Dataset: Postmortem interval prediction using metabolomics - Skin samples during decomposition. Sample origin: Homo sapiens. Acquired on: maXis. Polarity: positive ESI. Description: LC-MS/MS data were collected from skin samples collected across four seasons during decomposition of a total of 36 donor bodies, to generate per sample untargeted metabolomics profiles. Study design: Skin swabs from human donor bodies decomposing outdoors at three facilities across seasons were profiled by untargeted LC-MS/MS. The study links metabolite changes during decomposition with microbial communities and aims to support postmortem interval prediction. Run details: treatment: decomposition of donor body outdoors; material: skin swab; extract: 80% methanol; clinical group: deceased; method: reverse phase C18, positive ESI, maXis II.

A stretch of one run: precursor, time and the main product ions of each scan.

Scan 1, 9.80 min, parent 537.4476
mz,intensity
185.132,75
282.264,96
284.262,94
426.803,147
491.698,88
516.978,70
518.485,116
521.428,88
532.060,88
535.450,96
537.442,999

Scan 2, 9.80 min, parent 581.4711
mz,intensity
193.113,83
228.204,149
249.753,50
253.183,62
262.264,70
263.263,92
269.136,20
445.241,49
497.248,61
533.480,38
541.097,64
562.390,68
572.579,53
573.064,85
578.529,88
578.617,30
579.475,38
581.475,999

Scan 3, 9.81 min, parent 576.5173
mz,intensity
127.153,105
195.128,66
227.203,999
228.164,228
228.197,384
228.948,28
235.127,75
241.848,28
262.122,66
269.200,53
271.226,70
284.234,36
291.196,22
293.053,66
337.100,59
365.119,55
377.268,61
377.345,66
378.272,72
540.396,98
551.909,36
559.445,103
559.478,87
560.150,31
560.517,122
562.475,31
573.399,62

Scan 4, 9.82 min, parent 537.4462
mz,intensity
109.103,45
183.179,31
252.252,34
256.260,40
264.261,32
280.255,46
365.992,32
383.271,36
436.159,26
465.555,16
526.436,30
534.408,45
537.453,999

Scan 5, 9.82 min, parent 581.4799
mz,intensity
95.086,98
228.196,115
233.205,45
250.214,105
257.938,58
262.255,50
267.010,40
281.174,23
299.123,60
356.201,53
525.160,50
544.447,38
547.484,55
563.454,34
564.313,37
566.544,33
575.349,48
579.389,61
581.471,999

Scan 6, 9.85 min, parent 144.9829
mz,intensity
121.916,83
121.945,191
121.966,999
122.970,85
123.962,148
131.949,35
144.981,719

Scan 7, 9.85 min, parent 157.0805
mz,intensity
157.083,999

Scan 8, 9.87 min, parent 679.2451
mz,intensity
95.087,33
99.082,33
136.101,29
227.195,35
269.141,26
283.251,54
283.280,33
291.231,28
295.223,39
303.199,22
337.101,400
338.103,73
345.245,24
357.273,25
365.128,999
366.135,237
367.141,29
379.264,26
395.240,26
397.279,35
495.239,26
505.318,24
607.413,23
609.301,29
663.441,40
676.546,32
677.528,37
677.610,27

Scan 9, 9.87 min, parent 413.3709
mz,intensity
93.070,41
97.066,261
109.045,57
109.063,82
110.071,39
121.101,44
123.104,39
133.092,48
149.086,47
151.142,37
159.114,42
163.117,49
165.134,40
171.110,106
177.116,53
177.132,47
193.189,43
203.136,48
213.149,48
219.146,40
271.214,34
315.269,43
356.276,42
395.328,41
395.364,56
411.348,72
411.666,36
413.374,999

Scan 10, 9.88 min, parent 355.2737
mz,intensity
257.194,763
288.126,999
310.136,236
353.207,745

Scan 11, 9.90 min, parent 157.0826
mz,intensity
90.968,150
157.086,999

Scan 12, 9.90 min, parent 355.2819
mz,intensity
109.102,115
222.040,75
311.162,104
317.206,66
353.295,86
355.285,999

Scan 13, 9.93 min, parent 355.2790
mz,intensity
184.877,684
216.898,999
221.925,520
227.945,506
268.956,712
353.224,315

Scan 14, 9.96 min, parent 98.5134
mz,intensity
89.012,431
89.937,346
97.012,999

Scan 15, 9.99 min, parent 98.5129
mz,intensity
87.005,999
89.940,54
90.945,202
97.010,187
